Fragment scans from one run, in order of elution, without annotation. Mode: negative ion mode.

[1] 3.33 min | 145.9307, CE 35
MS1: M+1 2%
m/e: 52.7463; 60.8453; 60.9920; 61.9880; 69.7270; 77.4023; 99.2280; 99.2319; 112.3587; 114.0039
norm. int.: 446; 370; 474; 999; 482; 414; 395; 417; 439; 433

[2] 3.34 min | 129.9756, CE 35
m/e: 61.9881
norm. int.: 999

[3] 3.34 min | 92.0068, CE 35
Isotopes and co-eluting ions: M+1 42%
m/e: 55.3785; 55.7376; 59.9354; 61.1704; 62.9638; 64.6870; 65.7363; 69.0596; 70.4005; 86.4547
norm. int.: 999; 737; 741; 728; 759; 932; 861; 803; 889; 793

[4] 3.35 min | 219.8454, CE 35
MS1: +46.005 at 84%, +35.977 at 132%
m/e: 53.9481; 62.9125; 129.8668; 170.1622; 181.2238; 190.2360; 214.0806
norm. int.: 471; 551; 999; 427; 510; 423; 508

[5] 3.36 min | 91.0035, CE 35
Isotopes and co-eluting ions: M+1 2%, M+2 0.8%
m/e: 64.3449; 79.9972; 83.6885; 87.2021
norm. int.: 999; 937; 993; 951

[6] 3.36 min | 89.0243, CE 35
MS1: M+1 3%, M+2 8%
m/e: 55.8169; 60.3739; 61.0442; 66.6415; 71.2284; 86.4642; 86.8685; 89.0241
norm. int.: 164; 127; 143; 159; 158; 117; 137; 999

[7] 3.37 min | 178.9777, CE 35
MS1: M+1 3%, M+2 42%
m/e: 55.9774; 90.9979; 134.9877; 158.1530
norm. int.: 151; 999; 999; 144

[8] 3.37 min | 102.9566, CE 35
m/e: 50.0941; 51.8586; 56.2159; 57.4714; 68.9676; 70.1201; 87.7911; 92.2153; 94.6947; 99.3491; 99.5738
norm. int.: 725; 999; 715; 693; 791; 898; 758; 800; 688; 731; 752

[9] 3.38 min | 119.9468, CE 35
m/e: 53.5024; 53.5330; 61.9881; 74.1159; 76.3974; 80.5069; 92.0312; 116.4175
norm. int.: 114; 105; 999; 133; 105; 106; 122; 113

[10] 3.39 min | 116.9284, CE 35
m/e: 73.0290; 99.9255; 116.9282
norm. int.: 121; 999; 775

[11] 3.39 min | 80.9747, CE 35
m/e: 52.5847; 60.4294; 70.3590; 74.9076; 76.7307; 76.7542; 77.2491
norm. int.: 680; 746; 798; 747; 938; 999; 775

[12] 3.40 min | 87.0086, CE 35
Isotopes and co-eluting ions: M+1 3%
m/e: 51.0538; 52.9830; 53.9090; 58.9395; 60.9970; 62.9538; 63.0562; 73.8748; 74.0489; 79.9110; 79.9761; 81.1042; 82.0041; 87.0082
norm. int.: 752; 720; 748; 997; 947; 800; 806; 802; 877; 853; 830; 810; 824; 999

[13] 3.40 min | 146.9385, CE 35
m/e: 61.9881
norm. int.: 999

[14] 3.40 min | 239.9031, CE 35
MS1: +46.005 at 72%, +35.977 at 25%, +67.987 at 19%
m/e: 53.0646; 147.0285; 154.9757; 197.9666
norm. int.: 938; 999; 942; 923

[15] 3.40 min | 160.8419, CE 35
m/e: 75.9574; 97.8623; 132.9804; 160.8418
norm. int.: 255; 296; 320; 999

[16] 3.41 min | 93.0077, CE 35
m/e: 52.1863; 52.3349; 54.4102; 59.9649; 61.1083; 73.1973
norm. int.: 937; 877; 943; 999; 986; 911

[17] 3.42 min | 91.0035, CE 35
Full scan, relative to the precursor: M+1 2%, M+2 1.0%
m/e: 50.1787; 56.7972; 74.9390; 76.1872
norm. int.: 985; 913; 999; 917

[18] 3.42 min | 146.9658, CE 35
m/e: 61.9881
norm. int.: 999

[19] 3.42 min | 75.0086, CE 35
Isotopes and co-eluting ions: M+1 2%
m/e: 54.1477; 64.1182; 65.1411; 75.0085
norm. int.: 123; 111; 87; 999

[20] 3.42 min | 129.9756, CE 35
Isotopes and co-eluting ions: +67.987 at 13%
m/e: 61.9881
norm. int.: 999

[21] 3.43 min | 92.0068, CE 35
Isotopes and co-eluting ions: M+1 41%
m/e: 51.8108; 55.8262; 65.6631; 68.1526; 85.3348; 86.0591; 89.7307
norm. int.: 657; 729; 716; 664; 999; 634; 610

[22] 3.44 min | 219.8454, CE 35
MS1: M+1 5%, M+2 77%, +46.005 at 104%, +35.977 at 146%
m/e: 62.0707; 129.8670; 131.9734; 137.1380; 141.1403; 143.1563; 174.9523; 217.7603; 219.8457
norm. int.: 601; 931; 551; 477; 486; 591; 539; 509; 999

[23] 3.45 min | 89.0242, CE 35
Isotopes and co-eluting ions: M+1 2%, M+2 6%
m/e: 56.8877; 59.9635; 89.0243
norm. int.: 138; 117; 999

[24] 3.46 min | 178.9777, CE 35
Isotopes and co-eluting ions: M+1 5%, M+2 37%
m/e: 64.0047; 90.9979; 94.9926; 110.9929; 134.9876; 170.9356; 178.9777
norm. int.: 149; 999; 150; 136; 973; 150; 150

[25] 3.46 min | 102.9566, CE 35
m/e: 62.0039; 65.9273; 77.0948; 90.9063; 92.1037
norm. int.: 957; 971; 999; 851; 879

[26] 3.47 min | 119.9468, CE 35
m/e: 51.8472; 54.6540; 61.4602; 61.9881; 78.2525; 86.5545; 90.2362; 92.8218; 94.6855; 101.8795; 111.3233
norm. int.: 117; 107; 110; 999; 111; 106; 122; 114; 130; 114; 107

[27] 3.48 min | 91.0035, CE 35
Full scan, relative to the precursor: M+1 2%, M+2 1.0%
m/e: 54.4514; 61.5507; 64.8505; 66.2161; 68.1842; 73.0312; 77.9632
norm. int.: 773; 858; 824; 717; 713; 710; 999

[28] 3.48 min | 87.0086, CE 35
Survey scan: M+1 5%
m/e: 57.9309; 62.3839; 64.4103; 70.2437; 87.0081
norm. int.: 581; 642; 583; 648; 999

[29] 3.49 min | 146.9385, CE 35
m/e: 61.9881
norm. int.: 999

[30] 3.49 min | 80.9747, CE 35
m/e: 53.5618; 54.8276; 57.7705; 57.9787; 58.9734; 70.6782
norm. int.: 826; 906; 706; 999; 740; 848

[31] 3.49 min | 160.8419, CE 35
m/e: 65.9102; 71.8996; 92.0130; 104.9858; 107.9756; 151.8737; 160.8416
norm. int.: 241; 241; 225; 340; 239; 281; 999

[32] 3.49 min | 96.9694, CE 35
m/e: 55.9470; 78.9587; 79.9571
norm. int.: 57; 999; 649

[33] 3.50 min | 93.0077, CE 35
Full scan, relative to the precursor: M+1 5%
m/e: 54.5370; 64.0323; 82.6356
norm. int.: 862; 999; 879

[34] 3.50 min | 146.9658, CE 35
m/e: 61.9881
norm. int.: 999

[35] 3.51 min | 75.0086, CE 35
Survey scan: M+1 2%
m/e: 54.7741; 63.6053; 75.0085
norm. int.: 160; 144; 999

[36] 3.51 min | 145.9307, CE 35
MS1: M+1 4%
m/e: 50.5112; 51.5671; 60.3101; 61.9879; 66.4359; 76.0806; 81.7621; 100.9331
norm. int.: 333; 347; 323; 999; 356; 350; 355; 347

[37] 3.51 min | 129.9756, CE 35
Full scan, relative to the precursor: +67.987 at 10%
m/e: 61.9881
norm. int.: 999

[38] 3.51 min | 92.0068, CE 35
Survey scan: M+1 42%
m/e: 51.0148; 64.1186; 64.6319; 64.9320; 87.7579
norm. int.: 896; 939; 974; 976; 999

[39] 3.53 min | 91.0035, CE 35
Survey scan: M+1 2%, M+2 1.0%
m/e: 56.2763; 59.3390; 62.8132; 72.7086; 79.8880; 80.2980; 87.8870; 88.5807; 88.7463
norm. int.: 935; 810; 796; 983; 999; 904; 785; 898; 794

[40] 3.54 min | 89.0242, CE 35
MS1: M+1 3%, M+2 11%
m/e: 52.0663; 70.0379; 86.0947; 89.0241
norm. int.: 119; 134; 137; 999

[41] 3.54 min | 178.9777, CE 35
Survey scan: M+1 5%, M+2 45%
m/e: 50.0084; 54.0355; 54.0526; 90.9978; 93.1179; 116.9874; 126.9327; 134.9877
norm. int.: 139; 131; 130; 999; 156; 140; 124; 989

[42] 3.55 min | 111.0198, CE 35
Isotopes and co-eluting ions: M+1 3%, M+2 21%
m/e: 53.0331; 71.9978; 78.8932; 105.0597; 111.0196
norm. int.: 659; 741; 650; 652; 999

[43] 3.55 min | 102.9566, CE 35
m/e: 59.5045; 73.3478; 76.0321; 90.8290; 100.4143
norm. int.: 963; 971; 877; 844; 999

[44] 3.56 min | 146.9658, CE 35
m/e: 61.9881
norm. int.: 999

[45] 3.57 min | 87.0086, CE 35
m/e: 51.3002; 53.8238; 69.6447; 73.1309; 78.5480; 81.8254; 87.0082
norm. int.: 619; 713; 614; 707; 668; 696; 999

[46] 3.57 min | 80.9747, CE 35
m/e: 51.4582; 51.8935; 59.1184; 63.9662; 64.1771; 64.6840; 70.6276; 75.6478
norm. int.: 781; 944; 918; 812; 811; 783; 999; 791

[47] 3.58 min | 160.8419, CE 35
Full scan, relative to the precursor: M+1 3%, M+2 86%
m/e: 50.9353; 50.9652; 87.8694; 90.9105; 160.8416
norm. int.: 299; 316; 316; 267; 999

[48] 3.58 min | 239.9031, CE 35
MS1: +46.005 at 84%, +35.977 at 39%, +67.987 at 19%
m/e: 60.6036; 61.2702; 63.8489; 67.3421; 73.4677; 77.0652; 86.3039; 97.6891; 130.8536; 135.2326; 138.7093; 173.5442
norm. int.: 418; 517; 435; 425; 535; 451; 480; 489; 500; 499; 540; 999

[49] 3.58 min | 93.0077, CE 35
m/e: 60.2847; 64.7129; 76.0474; 82.0621; 90.7298
norm. int.: 819; 673; 744; 999; 744

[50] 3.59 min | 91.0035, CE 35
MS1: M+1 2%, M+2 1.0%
m/e: 52.4548; 59.9465
norm. int.: 978; 999

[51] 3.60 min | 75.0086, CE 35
m/e: 69.6828; 75.0085
norm. int.: 96; 999

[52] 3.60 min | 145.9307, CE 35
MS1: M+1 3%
m/e: 61.9880; 64.0093; 99.9256; 120.9907; 123.1500
norm. int.: 999; 310; 295; 306; 386

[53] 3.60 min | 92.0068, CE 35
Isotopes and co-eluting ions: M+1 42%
m/e: 64.3058; 67.2870; 83.1304
norm. int.: 929; 925; 999

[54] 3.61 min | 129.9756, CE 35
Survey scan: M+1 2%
m/e: 61.9881
norm. int.: 999

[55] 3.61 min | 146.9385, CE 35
m/e: 61.9881
norm. int.: 999

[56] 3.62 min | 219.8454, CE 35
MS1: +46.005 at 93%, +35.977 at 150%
m/e: 63.0759; 104.0034; 129.8671; 166.2053; 171.8922
norm. int.: 444; 452; 999; 546; 410

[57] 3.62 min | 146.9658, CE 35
m/e: 61.9881
norm. int.: 999

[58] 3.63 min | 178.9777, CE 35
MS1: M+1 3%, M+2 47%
m/e: 56.8113; 57.4930; 57.5487; 57.9043; 58.3367; 62.2648; 73.8052; 75.7272; 90.9978; 96.7222; 106.7087; 134.9876; 168.5689
norm. int.: 120; 122; 117; 106; 122; 117; 116; 132; 805; 109; 106; 999; 115

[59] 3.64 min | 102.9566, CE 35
m/e: 54.9534; 58.3601; 76.4391; 91.2941; 94.0745; 96.5846
norm. int.: 897; 772; 999; 856; 930; 858

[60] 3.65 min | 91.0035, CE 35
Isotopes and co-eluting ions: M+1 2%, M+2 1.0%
m/e: 59.9481; 86.2459
norm. int.: 999; 952

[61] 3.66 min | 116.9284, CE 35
m/e: 73.0290; 99.9255; 116.9282
norm. int.: 106; 999; 777

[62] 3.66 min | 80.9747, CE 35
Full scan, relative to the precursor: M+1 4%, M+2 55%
m/e: 51.8284; 59.4610; 68.2657; 71.6369
norm. int.: 969; 918; 999; 865

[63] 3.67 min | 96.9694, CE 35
m/e: 62.0718; 78.9588; 79.9571
norm. int.: 51; 999; 715

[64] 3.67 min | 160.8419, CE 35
m/e: 50.0696; 70.0794; 125.9500; 140.8419; 153.8895; 157.0601; 160.8417
norm. int.: 246; 238; 238; 245; 267; 234; 999

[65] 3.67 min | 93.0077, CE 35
m/e: 50.9350; 53.5183; 57.8527; 78.0905
norm. int.: 999; 871; 985; 900

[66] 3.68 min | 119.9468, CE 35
m/e: 50.8494; 56.8011; 61.9880; 65.6828; 77.0862; 84.4387; 92.9882; 108.5733; 115.2102
norm. int.: 106; 87; 999; 91; 89; 109; 93; 106; 92

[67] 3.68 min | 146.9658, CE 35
m/e: 61.9881
norm. int.: 999

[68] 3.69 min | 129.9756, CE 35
m/e: 61.9881
norm. int.: 999

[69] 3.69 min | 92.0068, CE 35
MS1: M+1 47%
m/e: 51.6660; 61.0303; 74.9406; 76.6417; 83.5544
norm. int.: 999; 923; 852; 926; 876

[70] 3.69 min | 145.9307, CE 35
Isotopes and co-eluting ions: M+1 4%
m/e: 50.3384; 54.4272; 56.1571; 56.4000; 57.3251; 61.9879; 65.8140; 77.4741; 92.0415; 95.3104; 103.6454; 116.4303; 121.1772; 142.2354
norm. int.: 354; 348; 340; 343; 342; 999; 385; 454; 389; 353; 365; 339; 386; 380

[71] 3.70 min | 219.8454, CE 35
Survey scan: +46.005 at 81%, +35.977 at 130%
m/e: 53.8470; 64.5030; 68.6368; 82.2967; 94.5575; 95.9963; 101.5221; 129.8671; 161.6568
norm. int.: 771; 736; 770; 674; 755; 764; 927; 999; 860

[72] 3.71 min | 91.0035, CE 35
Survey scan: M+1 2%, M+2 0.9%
m/e: 50.7923; 51.4650; 60.9014; 63.6603; 64.9721; 74.1945; 78.2908; 85.4816; 87.8026
norm. int.: 837; 999; 705; 762; 725; 689; 780; 963; 813

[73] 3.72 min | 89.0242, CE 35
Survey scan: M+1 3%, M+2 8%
m/e: 51.3151; 63.7171; 63.9303; 83.8410; 89.0241
norm. int.: 131; 122; 146; 137; 999

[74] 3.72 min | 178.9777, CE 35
m/e: 50.3370; 58.4382; 63.7806; 68.8610; 70.6549; 88.8845; 90.9978; 91.6514; 100.2803; 112.5090; 134.9876; 140.7195
norm. int.: 141; 123; 170; 137; 140; 138; 913; 138; 143; 138; 999; 153

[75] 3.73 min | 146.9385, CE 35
m/e: 61.9881
norm. int.: 999

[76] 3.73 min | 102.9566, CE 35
m/e: 56.2597; 65.5405; 69.4245; 75.2617; 80.2145; 97.3961
norm. int.: 992; 844; 971; 791; 999; 972

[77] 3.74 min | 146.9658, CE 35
m/e: 61.9881
norm. int.: 999

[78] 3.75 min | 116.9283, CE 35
m/e: 73.0290; 99.9255; 116.9282
norm. int.: 123; 999; 763

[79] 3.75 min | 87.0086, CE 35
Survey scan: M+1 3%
m/e: 50.9137; 51.4253; 52.8667; 62.5697; 65.3042; 74.9682; 87.0082
norm. int.: 922; 832; 840; 906; 903; 978; 999

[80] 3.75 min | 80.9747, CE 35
m/e: 69.9844; 75.1594
norm. int.: 999; 962

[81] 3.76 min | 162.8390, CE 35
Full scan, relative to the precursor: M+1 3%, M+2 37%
m/e: 56.0784; 61.9600; 61.9879; 86.1042; 86.9228; 86.9585; 91.0551; 97.0615; 155.9871; 162.8388
norm. int.: 273; 256; 315; 244; 258; 320; 281; 258; 235; 999

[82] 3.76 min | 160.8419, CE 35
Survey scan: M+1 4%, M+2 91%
m/e: 61.3161; 90.6853; 94.3873; 123.0603; 139.4937; 154.9129; 160.8419
norm. int.: 192; 233; 205; 243; 201; 228; 999

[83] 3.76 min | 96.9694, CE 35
m/e: 60.9277; 73.8899; 78.9588; 79.9571
norm. int.: 51; 47; 999; 629

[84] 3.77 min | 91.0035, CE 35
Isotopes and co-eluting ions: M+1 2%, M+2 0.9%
m/e: 57.9150; 69.1835; 69.9637; 80.0119; 81.5996
norm. int.: 929; 993; 942; 999; 907

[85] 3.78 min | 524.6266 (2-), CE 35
m/e: 78.9588; 111.0197; 128.0351; 128.0717; 158.9251; 189.0878; 272.9567; 300.1201; 323.0283; 384.9840; 402.9947; 515.6215; 524.6262; 646.2567
norm. int.: 498; 167; 228; 100; 337; 540; 173; 172; 114; 172; 548; 202; 999; 182

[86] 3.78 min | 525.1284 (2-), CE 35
m/e: 78.9588; 96.9694; 111.0197; 128.0351; 128.0715; 158.9250; 189.0878; 272.9570; 300.1199; 384.9843; 402.9946; 515.6210; 525.1277; 646.2591
norm. int.: 872; 196; 264; 379; 166; 509; 859; 325; 265; 360; 999; 228; 714; 329

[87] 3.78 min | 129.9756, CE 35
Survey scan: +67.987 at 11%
m/e: 61.9881
norm. int.: 999

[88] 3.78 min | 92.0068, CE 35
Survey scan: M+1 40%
m/e: 50.9992; 53.0378; 53.0655; 53.0782; 55.9620; 55.9906; 59.9343; 62.9118; 65.0142; 65.9182; 75.9337; 77.1090; 85.9330; 85.9449
norm. int.: 850; 862; 936; 799; 874; 936; 955; 938; 944; 999; 831; 788; 771; 910

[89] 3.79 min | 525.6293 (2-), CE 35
m/e: 78.9587; 111.0196; 128.0350; 128.0714; 158.9249; 189.0880; 272.9565; 300.1204; 384.9839; 402.9943; 403.9979; 516.1223; 525.6291; 647.2617
norm. int.: 971; 325; 715; 235; 754; 958; 393; 236; 399; 967; 317; 345; 999; 281

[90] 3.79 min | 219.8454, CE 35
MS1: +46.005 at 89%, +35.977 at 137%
m/e: 91.0638; 129.8668; 156.8723; 219.8451
norm. int.: 439; 999; 422; 854

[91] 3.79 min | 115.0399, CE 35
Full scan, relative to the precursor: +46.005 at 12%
m/e: 55.9088; 57.7016; 67.1628; 68.4012; 68.7348; 81.3914; 95.3344; 98.9935
norm. int.: 934; 950; 999; 979; 793; 873; 875; 826

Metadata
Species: Vibrio cholerae
MS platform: Thermo Fusion Orbitrap
Material: bacterial cells
Method: rp neg
Strain: N16961 background
This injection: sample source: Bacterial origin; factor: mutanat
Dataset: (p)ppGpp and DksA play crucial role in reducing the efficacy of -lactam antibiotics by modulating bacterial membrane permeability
